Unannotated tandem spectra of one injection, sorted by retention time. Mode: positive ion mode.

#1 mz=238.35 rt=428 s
mz,intensity
238.35,999
148.23,347
83.14,108
58.12,91
197.31,72
108.16,66
156.21,66
238.38,45
220.39,44
173.54,40
179.28,32
165.28,31
87.11,25
131.19,22
107.19,22
124.17,21
133.23,20
114.15,17
74.08,14
182.23,10
219.83,8
201.90,8

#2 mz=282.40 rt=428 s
mz,intensity
195.28,999
282.40,837
60.10,807
282.50,276
250.35,255
136.21,195
282.53,149
282.49,95
173.55,81
240.40,77
247.38,75
264.46,68
265.41,64
282.47,63
264.48,57
95.18,57
115.15,42
165.21,41
108.94,39

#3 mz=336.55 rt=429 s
mz,intensity
336.55,999
304.49,390
291.45,371
318.52,303
173.55,201
151.25,170
89.15,137
208.38,116
87.13,110
336.51,107
336.59,106
319.60,99
71.16,86
319.47,82
336.60,82
286.46,77
297.33,77
94.98,55
321.14,54
62.92,53
140.89,50
59.96,44

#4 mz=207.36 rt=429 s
mz,intensity
85.04,999
89.15,637
57.13,459
55.11,219
144.14,198
126.11,185
103.07,174
173.54,147
207.39,120
151.27,113
121.10,96
207.34,89
151.25,66
133.22,64
173.55,54
167.18,52
189.31,51
207.38,47
83.17,42
101.20,40
119.20,39
162.17,38

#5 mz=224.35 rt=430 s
mz,intensity
224.35,999
93.16,604
114.08,547
165.22,395
160.13,279
121.18,262
132.11,262
142.10,230
155.14,178
79.13,171
58.12,139
183.17,137
91.14,99
60.14,89
73.01,64
119.17,61
156.13,54
95.14,39
173.54,36
57.00,35
89.15,34
201.17,33

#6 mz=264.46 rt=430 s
mz,intensity
264.46,999
232.40,207
223.32,203
246.43,93
264.42,91
219.39,71
150.28,54
173.54,47
204.38,43
247.38,41
246.39,38
101.16,29
204.35,23
136.25,17
224.35,16
55.11,16
160.10,14
93.99,14
222.20,13
59.00,13
111.91,13
86.01,13

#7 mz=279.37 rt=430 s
mz,intensity
279.37,999
279.40,521
219.27,431
149.17,48
279.48,32
87.13,27
95.18,21
279.43,16
59.11,16
279.51,15
173.55,15
173.54,15
201.25,14
153.19,14
220.28,14
95.14,13
57.13,13
81.15,12
279.42,11
223.28,9

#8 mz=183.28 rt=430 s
mz,intensity
123.20,999
151.23,483
95.18,331
105.17,259
114.08,152
79.13,127
67.12,74
119.09,67
81.15,51
133.20,35
183.28,28
183.37,28
57.00,26
142.12,24
93.16,24
132.10,21

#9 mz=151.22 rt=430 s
mz,intensity
123.20,999
105.17,302
95.18,190
67.12,142
151.23,125
79.13,105
81.15,86
93.16,45
133.20,42
55.11,36
95.14,33
91.14,33
89.15,32
87.09,23

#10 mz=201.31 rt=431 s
mz,intensity
123.20,999
151.23,776
95.18,324
105.17,222
81.15,156
79.13,100
183.28,66
133.20,64
67.12,46
141.23,34
169.25,31

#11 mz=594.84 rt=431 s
mz,intensity
235.34,999
253.37,599
161.23,286
236.35,125
254.38,96
97.20,95
85.11,85
145.19,77
91.13,61
163.22,51
173.55,50
97.12,48
127.16,44
241.31,24
314.55,20
363.04,20

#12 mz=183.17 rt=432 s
mz,intensity
123.20,999
151.23,414
114.08,292
95.18,275
105.17,232
79.13,120
119.09,107
67.12,72
132.10,64
142.10,52
81.15,52
133.20,49
57.00,42
142.12,39
73.01,38
101.06,36
183.37,35
59.99,33
93.16,27
183.28,26
91.04,24
99.14,24

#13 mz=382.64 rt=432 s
mz,intensity
382.64,999
290.50,324
308.53,60
291.50,59
359.38,52
115.19,28
173.55,26
364.61,22
173.54,16
262.48,14
382.42,12
360.38,11
151.18,7
210.18,7

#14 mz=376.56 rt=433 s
mz,intensity
376.56,999
116.19,303
322.52,220
376.62,163
358.53,90
376.59,87
358.59,80
173.54,70
146.85,61
200.29,59
304.49,53
318.46,52
146.87,51
143.25,49
309.51,44
323.52,43
376.66,43
146.84,42
109.21,42
199.94,41
146.86,39
89.87,39

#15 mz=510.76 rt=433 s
mz,intensity
281.42,999
313.48,514
225.34,350
282.42,238
173.54,189
189.28,122
314.48,119
207.31,119
331.50,87
161.26,82
299.45,73
171.25,43
226.34,37
173.55,31
309.78,28
231.55,27
372.72,27
276.15,26
422.80,26
100.68,26
465.30,25
253.81,25

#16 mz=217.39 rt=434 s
mz,intensity
217.39,999
177.15,169
160.26,149
115.09,86
175.31,43
189.34,37
173.55,28
55.99,25
217.32,23
173.54,17
97.06,17
133.11,16
195.18,16
176.28,15
123.20,13
174.29,12
173.28,11
151.22,11
108.06,10
200.19,10
136.08,10
154.09,9

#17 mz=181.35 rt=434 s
mz,intensity
181.35,999
117.09,340
140.13,285
181.31,228
57.99,87
82.13,73
173.54,57
124.19,44
121.22,29
163.27,23
95.15,21
79.13,19
118.10,17
145.68,16
181.24,16
165.52,16
134.57,15
123.20,15
95.14,15
57.13,15
121.05,14

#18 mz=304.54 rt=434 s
mz,intensity
173.55,999
137.20,985
288.48,803
222.41,796
206.38,786
205.37,485
135.21,419
264.46,408
152.22,365
97.16,358
180.32,355
92.83,321
279.17,310
127.20,307
120.22,305
200.55,302
137.79,296
160.86,287
201.15,284
79.89,274
60.92,247

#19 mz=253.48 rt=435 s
mz,intensity
253.44,999
235.45,780
253.48,747
198.28,648
165.30,236
126.14,127
95.18,115
81.15,112
173.55,92
253.28,84
85.04,75
95.14,73
137.23,72
57.13,70
109.21,64
253.39,62
109.17,62
193.36,61
69.98,58
128.10,57
120.39,53
60.03,47

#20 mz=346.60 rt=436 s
mz,intensity
60.10,999
346.60,461
160.29,142
173.29,119
232.38,69
211.34,63
173.54,50
196.33,46
142.26,46
139.25,44
155.26,34
214.36,33
346.55,27
293.50,27
109.21,24
125.22,21

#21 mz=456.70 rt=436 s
mz,intensity
303.43,999
257.38,546
456.70,519
285.41,326
394.59,188
304.44,164
439.66,89
258.39,58
286.41,51
173.54,51
421.63,51
411.64,50
395.60,41
184.26,35
259.40,32
104.21,25
422.61,23
440.66,22

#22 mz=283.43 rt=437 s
mz,intensity
265.41,999
223.35,813
99.14,620
205.33,545
247.38,490
101.16,442
283.43,218
137.23,204
283.54,126
165.25,122
95.18,115
71.12,107
167.27,104
109.21,97
145.24,97
147.23,87
58.95,33

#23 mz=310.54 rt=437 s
mz,intensity
310.55,999
292.52,425
161.26,226
209.32,190
173.54,179
135.18,145
237.35,138
59.11,125
310.49,99
96.14,78
262.37,68
121.22,64
138.26,64
95.18,64
101.16,60
125.18,54
109.21,53

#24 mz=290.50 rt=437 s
mz,intensity
290.50,999
232.31,185
173.54,174
250.33,83
290.46,73
272.47,67
169.25,64
204.28,58
290.54,43
181.27,36
87.13,36
95.14,36
272.42,35
68.64,31
101.20,31
65.48,29
72.95,28
68.93,24

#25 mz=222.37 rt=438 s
mz,intensity
163.27,999
222.37,724
121.22,443
222.33,376
205.33,274
58.12,245
149.21,198
119.17,156
178.30,128
204.38,121
135.18,114
173.54,112
222.41,109
83.13,103
91.14,102
180.32,87
163.20,81
123.20,80
112.08,61
113.08,40
118.16,37
130.11,33

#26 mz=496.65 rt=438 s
mz,intensity
235.34,999
253.37,417
161.23,362
236.35,157
97.20,149
173.54,113
254.37,67
162.24,40
179.26,32
125.22,29
173.58,26
496.71,23
127.17,22
271.45,22
173.57,22
110.58,21
165.07,21
72.62,21
191.78,20

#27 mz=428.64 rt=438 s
mz,intensity
428.64,999
366.53,469
317.46,227
285.41,208
411.60,142
257.38,136
383.58,111
379.54,94
367.54,71
351.52,58
334.48,50
173.55,45
117.17,41
173.54,35
286.41,27
318.47,27
226.24,17
407.24,16
93.00,16
93.98,15
74.07,14

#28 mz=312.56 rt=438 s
mz,intensity
312.56,999
100.21,378
172.30,252
254.46,231
154.28,171
91.14,96
173.54,64
109.21,62
312.64,45
177.34,39
255.47,38
121.22,37
81.15,33
149.17,33
312.51,32
236.43,32
93.16,30
93.07,20
130.01,19
91.06,19

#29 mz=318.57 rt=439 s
mz,intensity
279.37,999
302.51,992
270.45,700
288.48,523
173.54,518
280.37,271
279.49,230
219.27,169
302.47,164
266.73,160
164.23,156
158.25,148
81.15,134
140.28,132
109.21,131
89.15,129
308.28,128
71.16,120
285.29,112
281.89,112
316.14,110
69.14,109

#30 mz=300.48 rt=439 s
mz,intensity
265.41,999
300.49,770
283.43,649
223.35,647
99.14,480
247.38,427
205.33,315
173.54,294
300.48,240
101.16,206
282.45,186
130.25,147
107.19,134
300.51,131
86.18,126
222.37,126
192.07,80
117.08,67
179.84,66
236.10,66
262.24,64
76.00,64

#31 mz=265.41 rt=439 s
mz,intensity
265.46,999
265.41,464
219.41,216
233.40,177
247.38,156
205.33,151
247.43,140
164.23,140
192.33,134
173.54,130
146.85,129
205.38,105
265.49,104
224.35,97
95.18,93
151.28,93
164.27,93
146.86,71
146.84,64
97.86,56

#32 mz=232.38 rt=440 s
mz,intensity
129.22,999
155.26,509
215.34,263
101.20,254
97.16,252
69.14,171
157.24,139
113.21,111
95.18,74
197.31,45
165.25,27
71.12,20

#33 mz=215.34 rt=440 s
mz,intensity
129.22,999
97.16,503
69.14,460
101.20,382
155.26,354
113.21,182
95.18,145
133.23,54
109.21,53
215.34,51
165.25,48
137.23,46
157.24,41
71.12,40
123.20,40
197.31,38

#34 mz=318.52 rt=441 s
mz,intensity
318.52,999
318.57,566
286.46,217
160.23,65
205.37,60
258.44,53
173.54,51
278.49,47
300.49,30
114.20,28
161.24,26
283.47,24
290.50,23
318.49,23
287.47,21
81.15,18
93.07,13
291.30,12
92.89,12
249.21,12
85.97,11

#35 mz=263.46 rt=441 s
mz,intensity
207.34,999
263.46,762
125.21,153
148.23,70
246.43,67
222.37,59
100.19,38
232.40,31
163.27,26
58.12,26
218.41,26
204.34,26
208.35,21

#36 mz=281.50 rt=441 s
mz,intensity
281.50,999
173.54,293
263.39,266
263.47,213
173.55,115
281.42,111
221.34,103
99.14,98
263.44,92
107.19,86
245.40,78
109.21,75
95.14,75
203.31,75
149.24,64
135.21,63
81.03,41
111.01,38
169.04,36

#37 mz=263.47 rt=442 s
mz,intensity
207.34,999
263.46,791
125.21,123
263.47,112
246.43,78
148.23,69
222.37,55
100.19,41
232.40,37
173.54,33
204.34,30
58.12,27
204.38,26
218.41,26
190.31,22
83.14,21

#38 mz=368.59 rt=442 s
mz,intensity
103.18,999
173.25,508
327.40,256
161.28,178
173.54,164
87.13,74
237.40,67
115.15,63
328.41,60
104.18,55
101.16,51
83.13,36
174.26,31
219.38,30
368.65,23
368.55,23
129.18,22
368.53,22
233.27,22
162.35,21

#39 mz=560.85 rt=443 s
mz,intensity
201.35,999
219.38,587
173.55,246
127.24,163
202.35,131
85.11,111
145.19,100
220.38,73
91.13,68
163.22,65
521.28,50
97.12,48
103.14,46
455.38,43
556.99,42
131.46,41
199.68,36
296.51,36
89.36,35
182.11,35
82.60,32
88.46,32

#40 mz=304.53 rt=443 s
mz,intensity
304.53,999
286.50,184
263.47,139
304.49,114
182.30,73
173.54,55
304.46,54
146.85,50
113.17,47
255.33,46
209.09,42
227.12,37
246.43,37
258.39,34
264.46,33
287.45,32
109.21,29
149.24,28
152.22,27
146.84,25
59.94,24
268.16,24

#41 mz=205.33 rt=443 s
mz,intensity
205.33,999
190.29,257
205.37,155
205.35,145
164.27,124
164.28,102
173.54,76
189.28,59
205.38,51
175.25,43
131.22,40
190.31,34
90.16,33
205.29,32
94.05,32
71.75,31
173.53,28

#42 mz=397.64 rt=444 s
mz,intensity
397.64,999
173.54,255
177.27,246
397.61,224
397.57,167
172.28,145
149.24,97
70.13,93
87.13,74
397.54,67
100.21,66
380.60,66
189.32,65
149.17,65
105.30,62
397.66,60
361.74,58
263.89,58
138.14,58
185.08,57
250.08,56
120.81,55

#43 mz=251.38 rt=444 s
mz,intensity
251.38,999
167.24,341
209.32,105
193.28,83
233.35,62
168.24,45
153.21,42
59.11,37
251.46,24
165.25,23
85.11,21
151.19,20
181.27,17
139.21,17
173.54,15
211.31,13
191.30,13
191.26,12

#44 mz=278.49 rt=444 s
mz,intensity
278.49,999
260.46,351
219.27,315
201.25,85
278.45,65
166.25,55
218.37,37
246.43,36
214.13,35
232.44,33
178.30,26
149.17,24
260.42,22
173.54,22
237.38,20
151.21,19
170.10,19
261.46,15
106.17,14
246.39,12
237.17,11
243.38,11

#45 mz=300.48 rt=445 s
mz,intensity
265.41,999
223.35,660
283.43,544
247.38,405
205.33,328
99.14,315
167.27,151
101.16,133
137.23,119
149.24,111
300.49,85
266.41,62
187.30,60
300.53,58
121.22,48
229.35,48
254.13,23

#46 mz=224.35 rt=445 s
mz,intensity
224.35,999
114.08,681
93.16,591
165.22,412
160.13,321
132.10,313
121.18,273
155.14,237
79.13,215
142.10,199
183.17,187
58.12,131
91.14,113
60.14,80
73.01,69
156.13,56
57.00,52
95.14,48
119.17,43
91.04,42
201.17,39
178.13,26

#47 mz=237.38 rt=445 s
mz,intensity
237.38,999
159.27,280
181.27,112
163.24,100
109.17,88
173.15,83
177.30,82
93.16,82
121.18,79
137.20,78
135.21,69
219.35,67
237.43,53
131.22,50
107.19,50
139.21,48
173.30,46
127.10,46
85.11,39
155.12,37
150.11,27
156.13,24

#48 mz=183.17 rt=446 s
mz,intensity
114.08,999
119.09,490
132.11,242
142.12,184
142.10,171
123.20,142
57.00,124
101.06,103
183.37,101
59.99,98
73.01,97
155.14,79
160.13,72
183.28,70
173.54,68
91.04,65
99.14,54
81.15,54
98.07,46
165.25,46
71.12,38
125.18,36

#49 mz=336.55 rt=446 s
mz,intensity
164.23,999
336.55,414
318.52,136
304.49,120
139.18,106
156.22,83
151.25,71
136.21,41
319.60,37
89.15,35
173.55,31
336.59,28
336.51,26
318.56,24
114.17,22
125.22,22
111.15,21

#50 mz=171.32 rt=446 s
mz,intensity
171.32,999
72.12,797
89.16,598
55.11,253
83.17,194
131.10,76
130.29,55
149.12,43
171.36,32
120.27,23
72.00,23
130.22,23
141.05,22
63.02,21
95.51,20
62.78,20
56.19,20
107.53,20
115.88,20
89.62,20
75.54,19
108.25,18

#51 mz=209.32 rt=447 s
mz,intensity
209.41,999
191.30,797
109.17,656
145.24,650
163.27,518
85.04,433
209.36,206
127.10,183
99.14,177
81.15,173
107.19,163
105.17,155
109.21,146
147.26,142
93.16,132
89.15,124
71.12,123
123.20,121
103.07,88
69.10,81
127.08,69
81.11,54

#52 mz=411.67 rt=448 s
mz,intensity
411.67,999
147.25,954
173.25,654
103.18,440
172.28,136
281.47,134
205.35,110
165.28,108
115.15,80
146.85,74
187.30,72
173.54,66
177.30,62
223.35,60
87.13,55
70.13,51
394.63,51
195.33,48
100.21,46
146.84,46
146.84,45
228.87,40

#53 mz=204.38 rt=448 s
mz,intensity
204.38,999
204.34,262
173.54,135
135.24,57
204.30,45
189.30,29
148.26,27
138.19,27
165.00,25
147.04,23
72.39,23
67.29,23
84.40,22
189.81,22
83.42,22
84.89,21
123.96,21
66.38,21
66.38,19

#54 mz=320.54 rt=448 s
mz,intensity
320.54,999
302.51,285
279.37,136
270.45,94
288.48,61
173.54,47
243.35,43
280.37,37
146.24,31
303.52,30
302.47,28
320.50,28
303.43,25
279.49,23
303.46,20
146.85,17
148.86,16
72.12,16
235.19,15
102.99,13
157.97,13
132.91,12

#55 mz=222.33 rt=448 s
mz,intensity
204.38,999
222.41,318
222.33,122
135.24,74
58.12,62
119.17,50
178.30,40
149.27,38
135.18,36
91.14,35
173.54,34
148.26,30
222.37,29
112.08,29
163.20,23
162.29,23
106.17,21

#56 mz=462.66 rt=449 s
mz,intensity
201.35,999
219.38,380
127.24,288
173.55,273
173.54,176
109.21,102
202.35,92
462.75,83
220.38,72
88.98,68
326.92,66
78.82,63
438.67,62
239.86,61
88.82,58
336.38,58
89.64,54

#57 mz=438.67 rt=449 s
mz,intensity
438.67,999
221.30,165
438.73,140
212.33,128
173.55,88
146.85,74
146.85,65
146.86,64
149.17,59
438.64,55
76.39,54
250.81,54
173.54,54
121.22,53
115.95,51
91.81,50
153.80,49
428.54,47
419.21,47
175.83,46
76.31,45
93.07,44

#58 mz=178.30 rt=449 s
mz,intensity
178.30,999
178.34,141
163.26,115
173.54,39
162.25,31
178.26,19
173.55,18
160.27,17
148.22,14
145.23,12
119.17,11
74.50,11
112.08,11
59.76,10
110.09,9

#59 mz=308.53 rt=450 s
mz,intensity
308.53,999
290.50,296
291.50,33
262.48,30
179.31,13

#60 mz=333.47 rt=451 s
mz,intensity
273.39,999
301.42,986
333.47,468
255.37,414
173.54,306
333.55,305
283.39,283
259.36,168
240.33,168
302.42,155
301.53,149
333.50,140
274.40,140
333.58,120
241.34,119
315.52,112
73.98,57
112.09,54
122.84,51
215.93,48
162.95,47

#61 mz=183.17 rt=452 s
mz,intensity
114.08,999
119.09,472
142.10,211
142.12,202
123.20,196
57.00,181
132.10,167
101.06,148
73.01,117
183.37,104
173.54,89
155.14,88
59.99,74
91.04,73
137.23,64
95.18,61
98.07,52
165.25,52
160.13,51
125.18,49
183.28,45
99.14,43

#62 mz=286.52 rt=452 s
mz,intensity
114.24,999
173.31,872
115.25,733
172.30,660
155.28,390
154.28,315
173.55,283
109.21,111
270.42,84
110.21,73
241.34,64
173.54,58
69.14,48
95.18,46
58.12,41
93.16,41
164.11,25
279.72,24
128.96,24
92.99,24

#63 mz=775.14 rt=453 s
mz,intensity
415.64,999
227.35,567
245.38,556
173.54,439
416.65,283
397.62,168
189.30,134
171.27,95
775.19,78
246.39,67
173.53,64
125.22,63
678.05,52
201.98,49
228.36,46
400.62,46
224.69,46
201.11,42
292.91,42
122.46,42
139.65,42
295.06,41

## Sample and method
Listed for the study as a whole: Synechococcus, environmental samples
Instrument: Orbitrap ID-X
Material: algal extract
Extract: PPL solid-phase extraction
Method: Orbitrap ID-X, positive mode, MS2
Data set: DOM Interlab-LCMS 2021 - lab13
Repository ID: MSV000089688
